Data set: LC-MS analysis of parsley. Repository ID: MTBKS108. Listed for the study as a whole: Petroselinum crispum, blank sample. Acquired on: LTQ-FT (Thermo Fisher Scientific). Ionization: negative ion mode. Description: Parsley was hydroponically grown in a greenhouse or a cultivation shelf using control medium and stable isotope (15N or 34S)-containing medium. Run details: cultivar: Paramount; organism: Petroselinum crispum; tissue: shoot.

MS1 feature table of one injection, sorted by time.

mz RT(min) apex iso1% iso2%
939.3923 35.59 2.1e4 46 -
461.1664 35.62 6.7e4 24 -
475.1458 35.62 2.5e4 - -
457.1926 35.64 7.9e4 18 -
523.2034 35.64 6.8e4 25 -
711.1415 35.67 2.7e4 34 -
515.2345 35.73 6.4e4 27 -
865.3557 35.76 3.7e4 32 -
737.2874 35.79 2.4e4 25 -
967.4608 35.82 5.5e4 41 16
795.3296 35.82 3.3e4 56 -
809.3446 35.84 1.2e5 40 10
707.2407 35.84 1.1e5 35 -
353.1453 35.84 6.3e4 13 -
831.2922 35.84 2.5e4 - -
915.2783 35.84 2.3e4 49 -
614.1806 35.87 2.3e4 - -
633.2403 35.90 2.9e4 34 -
509.2241 35.90 2.7e4 - -
833.3089 35.96 5.8e4 41 11
485.2121 35.99 3.2e4 - -
811.3144 36.02 1.1e5 - -
943.4027 36.02 1.0e5 43 -
805.3352 36.02 5.2e4 42 -
991.4250 36.02 3.8e4 39 -
651.1745 36.02 2.4e4 - -
909.3830 36.04 7.8e4 47 13
671.2557 36.04 4.4e4 39 -
883.3091 36.04 2.8e4 52 -
552.7547 36.04 2.5e4 - -
617.2300 36.04 2.4e4 - -
829.3718 36.04 2.3e4 41 -
1135.4120 36.04 2.2e4 36 -
759.2727 36.07 2.3e4 - -
485.2160 36.10 2.4e4 - -
837.3040 36.10 2.3e4 29 -
685.1985 36.13 3.8e4 24 -
690.9409 36.13 2.7e4 - -
372.1017 36.16 9.1e4 10 -
563.2348 36.16 3.6e4 33 -
979.3004 36.16 3.1e4 - -
630.1698 36.16 3.0e4 61 -
388.0886 36.16 2.5e4 - -
763.3034 36.16 2.5e4 37 -
769.2563 36.18 1.1e5 33 11
614.1662 36.18 2.8e4 - -
1039.3317 36.18 2.3e4 47 -
812.3172 36.18 2.3e4 - -
823.2518 36.21 9.3e4 34 -
927.3724 36.21 6.5e4 48 12
655.1516 36.21 6.1e4 33 -
614.1928 36.21 2.9e4 - -
690.9658 36.21 2.7e4 - -
552.7747 36.21 2.6e4 - -
713.3028 36.24 7.5e4 36 9
453.1614 36.24 6.7e4 26 -
489.1615 36.24 3.3e4 31 -
995.3103 36.24 2.3e4 - -
777.3400 36.27 6.4e4 37 -
871.4181 36.27 5.8e4 41 12
885.2885 36.27 4.7e4 37 -
293.1241 36.27 4.3e4 - -
681.2610 36.27 4.0e4 28 -
387.1297 36.30 9.3e4 16 -
981.4043 36.30 6.0e4 40 14
811.2775 36.30 2.3e4 46 -
969.3943 36.36 3.4e4 51 13
815.2038 36.41 4.7e4 42 -
391.1610 36.46 4.3e4 21 -
517.1198 36.46 2.3e4 30 -
361.1503 36.46 2.3e4 20 -
917.3415 36.49 2.8e4 53 22
983.3740 36.49 2.8e4 52 19
983.3376 36.49 2.7e4 43 -
929.3510 36.49 2.4e4 42 -
1125.3430 36.52 5.9e4 46 15
1137.3537 36.52 3.6e4 47 20
1137.3193 36.52 2.7e4 47 -
605.1726 36.55 2.8e4 - -
397.2079 36.58 5.1e4 19 -
533.1511 36.58 4.8e4 - -
539.2347 36.58 3.9e4 27 -
759.3078 36.58 3.0e4 43 -
563.1618 36.61 8.2e4 25 -
525.2191 36.61 6.6e4 28 -
1071.3211 36.61 5.3e4 55 -
433.1717 36.61 4.1e4 - -
517.1564 36.61 2.9e4 34 -
425.1664 36.64 1.0e5 18 -
1279.3236 36.64 6.2e4 55 21
1147.3757 36.64 3.8e4 48 -
993.2526 36.67 7.3e4 51 15
733.2557 36.67 2.9e4 28 -
857.2001 36.67 2.8e4 33 -
1233.3187 36.70 5.4e4 52 22
527.2347 36.70 2.7e4 27 -
963.3356 36.70 2.2e4 - -
885.2668 36.73 3.1e4 - -
543.1932 36.73 2.5e4 28 -
387.1660 36.73 2.5e4 - -
731.2607 36.73 2.4e4 42 -
893.3665 36.75 5.7e4 38 -
785.2509 36.75 4.9e4 45 -
578.1811 36.75 2.9e4 - -
771.1986 36.78 4.9e4 41 8
351.1660 36.78 4.2e4 14 -
531.1720 36.81 1.0e5 26 -
1025.3150 36.81 4.3e4 53 -
377.1817 36.81 2.5e4 - -
769.2195 36.81 2.2e4 - -
577.1776 36.84 1.2e5 - -
1187.3117 36.86 8.6e4 55 24
947.2464 36.86 6.7e4 50 19
1055.3634 36.86 4.4e4 61 20
1125.3319 36.86 3.3e4 56 -
993.3829 36.86 2.5e4 48 -
379.1610 36.89 9.4e4 15 -
529.1564 36.89 2.5e4 - -
457.1926 36.91 9.9e4 16 -
399.0933 36.91 7.4e4 19 -
841.3710 36.91 2.6e4 47 -
609.2035 36.91 2.3e4 - -
603.1930 36.94 7.6e4 28 -
497.2241 36.94 6.7e4 - -
1019.3048 36.94 3.0e4 51 -
765.2820 36.94 2.2e4 36 -
637.2714 36.94 2.2e4 34 -
707.1830 36.97 4.0e4 - -
779.2400 36.99 4.2e4 43 9
933.3614 36.99 2.3e4 49 -
815.2975 37.02 1.1e5 37 10
461.2028 37.02 1.0e5 24 -
873.3031 37.04 4.4e4 40 -
523.2035 37.04 2.3e4 - -
587.1254 37.06 2.8e4 36 -
690.9458 37.06 2.3e4 - -
524.1988 37.09 2.7e4 - -
807.2932 37.09 2.3e4 53 -
577.2141 37.12 3.1e4 - -
579.2295 37.17 4.0e4 33 -
614.1878 37.17 2.9e4 - -
690.9596 37.17 2.8e4 - -
897.3976 37.17 2.7e4 - -
465.1444 37.17 2.6e4 - -
981.3834 37.17 2.4e4 58 -
552.7699 37.17 2.2e4 - -
519.1720 37.17 2.2e4 - -
735.2719 37.17 2.2e4 47 -
747.2353 37.19 1.2e5 - -
909.3613 37.19 9.1e4 50 -
885.3599 37.19 5.4e4 33 -
433.2080 37.19 4.5e4 21 -
439.1191 37.19 2.6e4 - -
447.1407 37.22 3.6e4 - -
835.3247 37.25 4.2e4 47 -
731.2610 37.25 3.0e4 32 -
437.1220 37.27 9.5e4 19 -
535.1668 37.27 8.9e4 30 -
804.2393 37.27 5.2e4 36 -
748.2386 37.27 4.6e4 40 -
614.1497 37.27 2.9e4 - -
839.2743 37.27 2.8e4 38 -
531.1121 37.27 2.5e4 - -
907.3457 37.30 3.9e4 46 -
269.1031 37.30 3.9e4 - -
447.1404 37.30 3.7e4 - -
907.3088 37.30 3.2e4 37 -
447.1597 37.30 2.4e4 24 -
757.2564 37.32 7.6e4 40 -
613.2349 37.32 5.3e4 31 -
899.3764 37.32 4.9e4 39 -
519.2447 37.32 3.5e4 28 -
967.4035 37.32 2.8e4 65 -
721.2922 37.32 2.5e4 - -
833.3085 37.32 2.4e4 - -
687.1963 37.35 5.0e4 29 -
661.2922 37.35 2.7e4 - -
690.9258 37.35 2.4e4 - -
756.2542 37.38 9.7e4 - -
861.3030 37.38 9.5e4 45 14
427.1821 37.38 4.7e4 12 -
614.1691 37.38 3.2e4 - -
552.7539 37.38 2.7e4 - -
539.2348 37.38 2.4e4 - -
845.3454 37.40 3.8e4 43 -
787.3030 37.43 6.6e4 36 -
509.1514 37.43 6.0e4 - -
680.2018 37.46 5.1e4 39 -
661.2348 37.46 4.2e4 35 -
517.1564 37.46 3.0e4 - -
652.1961 37.46 3.0e4 - -
801.2463 37.46 3.0e4 38 -
335.1347 37.51 7.3e4 14 -
1097.3009 37.51 5.6e4 60 14
799.2096 37.51 4.4e4 37 14
421.1650 37.51 2.7e4 - -
354.1016 37.54 1.1e5 15 -
361.0962 37.54 7.8e4 19 -
463.2186 37.57 6.6e4 21 -
1050.2574 37.57 6.1e4 45 15
